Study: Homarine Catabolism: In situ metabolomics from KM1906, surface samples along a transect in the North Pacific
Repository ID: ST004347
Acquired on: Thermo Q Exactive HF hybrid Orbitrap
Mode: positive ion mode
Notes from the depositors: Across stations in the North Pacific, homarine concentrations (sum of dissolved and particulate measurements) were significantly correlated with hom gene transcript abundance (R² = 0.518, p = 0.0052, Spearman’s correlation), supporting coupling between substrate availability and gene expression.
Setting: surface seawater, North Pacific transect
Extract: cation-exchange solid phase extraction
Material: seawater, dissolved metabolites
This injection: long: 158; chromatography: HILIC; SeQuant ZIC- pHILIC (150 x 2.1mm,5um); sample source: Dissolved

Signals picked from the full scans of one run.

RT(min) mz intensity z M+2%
2.12 312.229 4.3e4 - -
2.12 181.134 4.2e4 - -
2.12 249.066 3.1e4 - -
2.12 359.209 3.0e4 - -
2.12 264.115 2.6e4 - -
2.12 468.077 2.4e4 - -
2.12 169.134 2.4e4 - -
2.12 68.050 2.3e4 - -
2.12 88.096 2.3e4 - -
2.12 186.185 2.3e4 - -
2.12 213.113 2.0e4 - -
2.14 240.181 7.7e4 - -
2.14 235.075 5.7e4 - -
2.14 452.116 5.0e4 - -
2.14 218.048 4.0e4 - -
2.14 278.196 3.8e4 - -
2.14 177.112 3.4e4 - -
2.14 313.176 3.0e4 - -
2.14 440.045 3.0e4 - -
2.14 358.234 2.4e4 - -
2.14 451.426 2.3e4 - -
2.14 157.097 2.3e4 - -
2.14 271.167 1.7e4 - -
2.15 160.076 8.5e4 - -
2.15 490.058 7.0e4 - -
2.15 513.134 6.3e4 - -
2.15 189.114 5.5e4 - -
2.15 110.072 3.4e4 - -
2.15 445.000 3.0e4 - -
2.15 134.071 3.0e4 - -
2.15 594.215 2.8e4 - -
2.15 245.223 2.6e4 - -
2.15 159.030 2.4e4 - -
2.15 680.481 2.2e4 - -
2.15 199.054 1.9e4 - -
2.15 201.160 1.7e4 - -
2.15 184.038 1.5e4 - -
2.17 275.233 7.4e4 - -
2.17 134.060 5.1e4 - -
2.17 195.065 4.8e4 - -
2.17 157.076 4.4e4 - -
2.17 129.102 4.1e4 - -
2.17 106.053 3.4e4 - -
2.17 150.027 3.3e4 - -
2.17 113.079 3.1e4 - -
2.17 288.113 2.9e4 - -
2.17 117.111 2.7e4 - -
2.17 84.058 2.4e4 - -
2.17 138.066 2.3e4 - -
2.17 191.082 1.8e4 - -
2.18 122.060 4.5e4 - -
2.18 136.100 4.4e4 - -
2.18 273.254 2.2e4 - -
2.20 181.026 5.6e4 - -
2.22 131.061 3.0e4 - -
2.22 140.082 2.9e4 - -
2.23 210.107 8.0e4 - -
2.23 169.097 7.7e4 - -
2.23 169.102 5.8e4 - -
2.23 173.117 5.8e4 - -
2.23 225.135 5.8e4 - -
2.23 230.970 5.0e4 - -
2.23 136.039 4.7e4 - -
2.23 236.186 4.6e4 - -
2.23 137.096 4.5e4 - -
2.23 237.123 4.1e4 - -
2.23 248.071 4.0e4 - -
2.23 271.997 3.5e4 - -
2.23 163.087 3.1e4 - -
2.23 268.155 2.6e4 - -
2.23 193.096 2.5e4 - -
2.23 264.160 2.4e4 - -
2.23 221.129 2.2e4 - -
2.25 241.155 8.1e4 - -
2.25 181.097 7.9e4 - -
2.25 183.102 7.8e4 - -
2.25 173.071 7.8e4 - -
2.25 195.134 7.3e4 - -
2.25 222.113 7.2e4 - -
2.25 225.066 7.1e4 - -
2.25 198.113 6.9e4 - -
2.25 197.071 6.8e4 - -
2.25 182.118 6.6e4 - -
2.25 271.957 6.6e4 - -
2.25 264.181 6.5e4 - -
2.25 212.128 6.4e4 - -
2.25 184.097 6.1e4 - -
2.25 213.124 5.4e4 - -
2.25 197.129 5.3e4 - -
2.25 421.093 5.2e4 - -
2.25 254.046 5.2e4 - -
2.25 210.113 5.0e4 - -
2.25 196.097 4.9e4 - -
2.25 256.166 4.9e4 - -
2.25 251.139 4.8e4 - -
2.25 167.082 4.8e4 - -
2.25 171.055 4.7e4 - -
2.25 264.066 4.6e4 - -
2.25 223.108 4.5e4 - -
2.25 199.097 4.4e4 - -
2.25 244.155 4.3e4 - -
2.25 195.088 4.3e4 - -
2.25 238.107 4.2e4 - -
2.25 99.045 4.2e4 - -
2.25 161.071 4.1e4 - -
2.25 252.123 4.1e4 - -
2.25 203.081 4.0e4 - -
2.25 243.134 4.0e4 - -
2.25 216.123 4.0e4 - -
2.25 170.154 4.0e4 - -
2.25 209.129 3.9e4 - -
2.25 155.082 3.8e4 - -
2.25 250.107 3.7e4 - -
2.25 220.097 3.7e4 - -
2.25 149.071 3.7e4 - -
2.25 267.077 3.7e4 - -
2.25 240.123 3.7e4 - -
2.25 178.086 3.6e4 - -
2.25 346.175 3.6e4 - -
2.25 276.181 3.5e4 - -
2.25 201.112 3.4e4 - -
2.25 238.144 3.4e4 - -
2.25 164.071 3.4e4 - -
2.25 256.155 3.3e4 - -
2.25 192.123 3.3e4 - -
2.25 207.113 3.2e4 - -
2.25 258.170 3.1e4 - -
2.25 226.107 3.1e4 - -
2.25 225.123 2.8e4 - -
2.25 228.160 2.8e4 - -
2.25 185.129 2.7e4 - -
2.25 167.090 2.7e4 - -
2.25 111.044 2.7e4 - -
2.25 258.279 2.7e4 - -
2.25 249.124 2.6e4 - -
2.25 242.139 2.3e4 - -
2.25 234.113 2.2e4 - -
2.26 236.092 7.2e4 - -
2.26 223.087 7.1e4 - -
2.26 204.123 7.0e4 - -
2.26 201.066 6.1e4 - -
2.26 211.108 5.5e4 - -
2.26 178.105 5.3e4 - -
2.26 192.102 5.1e4 - -
2.26 224.128 4.6e4 - -
2.26 129.091 4.3e4 - -
2.26 315.158 3.8e4 - -
2.26 82.066 3.4e4 - -
2.26 179.082 3.1e4 - -
2.26 128.071 2.8e4 - -
2.26 160.097 2.6e4 - -
2.26 165.139 2.3e4 - -
2.28 141.113 8.3e4 - -
2.28 304.176 2.8e4 - -
2.28 199.049 2.6e4 - -
2.29 189.066 7.9e4 - -
2.29 230.248 6.9e4 - -
2.29 280.176 6.9e4 - -
2.29 315.301 6.2e4 - -
2.29 169.076 4.7e4 - -
2.29 173.129 3.9e4 - -
2.29 286.012 3.8e4 - -
2.29 328.164 3.0e4 - -
2.29 128.050 2.2e4 - -
2.31 105.074 7.6e4 - -
2.31 126.066 2.0e4 - -
2.31 158.097 1.7e4 - -
2.33 139.018 5.2e4 - -
2.33 157.170 2.7e4 - -
2.36 329.280 3.7e4 - -
2.36 120.056 3.2e4 - -
2.36 112.087 3.0e4 - -
2.36 126.075 2.9e4 - -
2.36 148.035 1.6e4 - -
2.37 163.050 3.6e4 - -
2.37 132.121 2.6e4 - -
2.37 123.041 2.3e4 - -
2.37 251.223 2.2e4 - -
2.37 181.015 1.8e4 - -
2.37 105.034 1.7e4 - -
2.37 71.050 1.7e4 - -
2.37 136.112 1.5e4 - -
2.39 250.051 3.1e4 - -
2.39 88.096 2.5e4 - -
2.39 186.055 2.0e4 - -
2.39 176.079 1.9e4 - -
2.40 125.108 4.4e4 - -
2.40 91.051 2.8e4 - -
2.44 144.927 4.0e4 - -
2.44 360.180 1.8e4 - -
2.44 124.039 1.5e4 - -
2.44 140.959 1.5e4 - -
2.45 166.050 2.5e4 - -
2.45 218.936 2.2e4 - -
2.45 169.122 1.4e4 - -
2.47 72.045 3.3e4 - -
2.49 192.096 5.3e4 - -
2.49 175.076 2.1e4 - -
2.50 158.081 3.5e4 - -
2.50 334.944 1.6e4 - -
2.52 355.934 5.1e4 - -
2.52 168.946 3.4e4 - -
2.52 233.915 3.3e4 - -
2.52 235.913 2.0e4 - -
2.52 356.280 1.9e4 - -
2.52 135.055 1.8e4 - -
2.52 121.040 1.7e4 - -
2.52 384.146 1.6e4 - -
2.52 105.070 1.5e4 - -
2.52 425.267 1.5e4 - -
2.53 149.014 4.3e4 - -
2.53 234.918 2.8e4 - -
2.53 114.105 2.7e4 - -
2.53 151.012 2.0e4 - -
2.53 438.379 1.8e4 - -
2.53 88.022 1.7e4 - -
2.53 141.983 1.7e4 - -
2.53 240.918 1.6e4 - -
2.53 149.071 1.5e4 - -
2.53 357.968 1.5e4 - -
2.55 278.903 2.7e4 - -
2.55 208.181 2.5e4 - -
2.55 170.154 1.7e4 - -
2.56 162.033 7.2e4 - -
2.56 212.033 3.1e4 - -
2.56 358.235 2.5e4 - -
2.56 193.102 2.1e4 - -
2.58 104.107 2.2e4 - -
2.60 123.056 4.4e4 - -
2.60 184.061 2.5e4 - -
2.60 139.087 1.6e4 - -
2.61 360.248 5.5e4 - -
2.61 315.191 5.1e4 - -
2.61 709.516 1.8e4 - -
2.61 398.994 1.7e4 - -
2.61 167.082 1.5e4 - -
2.64 147.063 4.6e4 - -
2.64 148.039 1.6e4 - -
2.64 319.055 1.6e4 - -
2.66 84.056 4.3e4 - -
2.66 148.059 1.6e4 - -
2.66 158.096 1.6e4 - -
2.66 304.248 1.5e4 - -
2.67 117.066 1.7e4 - -
2.69 140.071 3.5e4 - -
2.69 361.253 1.6e4 - -
2.69 416.373 1.6e4 - -
2.69 273.254 1.6e4 - -
2.69 371.327 1.4e4 - -
2.71 124.097 5.6e4 - -
2.71 391.961 2.0e4 - -
2.72 166.975 1.8e4 - -
2.74 104.037 1.9e4 - -
2.74 210.113 1.7e4 - -
2.74 113.079 1.6e4 - -
2.74 456.883 1.6e4 - -
2.74 78.956 1.5e4 - -
2.75 117.139 1.6e4 - -
2.77 102.059 2.9e4 - -
2.77 65.027 1.5e4 - -
2.78 97.051 1.9e4 - -
2.78 113.060 1.5e4 - -
2.80 107.061 4.7e4 - -
2.80 85.051 3.5e4 - -
2.80 84.081 2.5e4 - -
2.80 109.076 2.4e4 - -
2.80 144.081 2.3e4 - -
2.80 117.103 2.2e4 - -
2.80 124.039 2.0e4 - -
2.80 134.097 1.6e4 - -
2.80 115.076 1.5e4 - -
2.80 113.046 1.5e4 - -
2.82 160.023 2.3e4 - -
2.82 343.154 2.0e4 - -
2.82 169.122 1.8e4 - -
2.82 105.070 1.5e4 - -
2.82 366.373 1.5e4 - -
2.82 209.154 1.5e4 - -
2.82 288.253 1.5e4 - -
2.83 70.041 2.6e4 - -
2.83 169.097 2.0e4 - -
2.83 302.305 1.8e4 - -
2.83 275.277 1.5e4 - -
2.85 120.056 4.6e4 - -
2.85 73.085 3.2e4 - -
2.85 262.238 1.6e4 - -
2.86 106.066 2.3e4 - -
2.86 223.087 1.6e4 - -
2.88 73.040 2.2e4 - -
2.88 125.082 2.1e4 - -
2.88 108.045 1.9e4 - -
2.88 155.045 1.5e4 - -
2.89 263.041 2.4e4 - -
2.89 382.877 2.0e4 - -
2.89 197.021 2.0e4 - -
2.89 475.298 2.0e4 - -
2.89 382.130 2.0e4 - -
2.89 208.170 1.9e4 - -
2.89 176.043 1.7e4 - -
2.89 227.298 1.7e4 - -
2.89 316.188 1.7e4 - -
2.91 233.186 2.6e4 - -
2.91 219.048 2.4e4 - -
2.91 191.013 1.9e4 - -
2.91 218.211 1.8e4 - -
2.91 437.346 1.7e4 - -
2.91 146.081 1.6e4 - -
2.92 521.359 2.5e4 - -
2.92 243.207 2.2e4 - -
2.92 137.071 2.0e4 - -
2.92 318.300 1.9e4 - -
2.92 153.057 1.8e4 - -
2.92 416.374 1.7e4 - -
2.92 129.067 1.7e4 - -
2.92 305.107 1.6e4 - -
2.92 209.013 1.5e4 - -
2.92 246.243 1.5e4 - -
2.92 181.122 1.5e4 - -
2.94 261.121 6.1e4 - -
2.94 235.081 3.4e4 - -
2.94 138.066 3.2e4 - -
2.94 186.185 2.4e4 - -
2.94 148.039 1.7e4 - -
2.94 100.040 1.5e4 - -
2.96 141.113 7.8e4 - -
2.96 124.112 2.6e4 - -
2.96 230.085 1.9e4 - -
2.96 72.045 1.9e4 - -
2.96 197.129 1.4e4 - -
2.96 115.087 1.4e4 - -
2.97 394.352 2.1e4 - -
2.97 389.089 1.9e4 - -
2.97 125.060 1.4e4 - -
2.99 131.090 1.9e4 - -
2.99 104.037 1.8e4 - -
2.99 142.004 1.6e4 - -
3.00 111.056 6.4e4 - -
3.00 193.095 2.2e4 - -
3.00 126.128 2.0e4 - -
3.00 259.022 1.8e4 - -
3.00 204.123 1.5e4 - -
3.00 340.348 1.4e4 - -
3.02 552.871 1.7e4 - -
3.02 432.238 1.5e4 - -
3.03 131.075 7.3e4 - -
3.05 211.200 1.6e4 - -
3.06 291.106 2.5e4 - -
3.08 216.066 7.2e4 - -
3.08 304.176 1.9e4 - -
3.08 227.201 1.6e4 - -
3.09 478.865 2.6e4 - -
3.09 182.081 1.7e4 - -
3.09 230.065 1.6e4 - -
3.09 284.295 1.6e4 - -
3.11 84.058 2.7e4 - -
3.11 172.133 1.4e4 - -
3.13 106.053 3.2e4 - -
3.13 425.267 1.9e4 - -
3.13 288.253 1.8e4 - -
3.13 117.066 1.5e4 - -
3.14 89.060 1.7e4 - -
3.17 153.066 1.9e4 - -
3.17 88.022 1.7e4 - -
3.20 302.306 1.8e4 - -
3.20 319.055 1.7e4 - -
3.20 67.030 1.6e4 - -
3.20 181.122 1.5e4 - -
3.22 447.347 1.6e4 - -
3.23 186.953 2.4e4 - -
3.23 334.310 1.5e4 - -
3.25 66.035 3.2e4 - -
3.25 124.039 1.6e4 - -
3.25 340.348 1.5e4 - -
3.27 399.347 1.5e4 - -
3.28 167.082 1.8e4 - -
3.28 149.117 1.6e4 - -
3.28 262.238 1.6e4 - -
3.28 264.160 1.6e4 - -
3.28 255.075 1.6e4 - -
3.30 113.071 3.3e4 - -
3.30 216.159 1.5e4 - -
3.33 367.332 1.4e4 - -
3.35 140.082 1.7e4 - -
3.35 111.081 1.5e4 - -
3.36 709.515 2.3e4 - -
3.36 416.374 1.8e4 - -
3.38 438.379 1.9e4 - -
3.38 273.254 1.8e4 - -
3.38 143.082 1.5e4 - -
3.39 193.095 1.5e4 - -
3.41 432.238 1.6e4 - -
3.41 227.294 1.5e4 - -
3.42 174.033 2.0e4 - -
3.44 493.328 2.2e4 - -
3.44 208.935 1.8e4 - -
3.44 158.097 1.7e4 - -
3.44 185.184 1.7e4 - -
3.44 148.097 1.6e4 - -
3.46 218.936 2.1e4 - -
3.46 130.006 2.1e4 - -
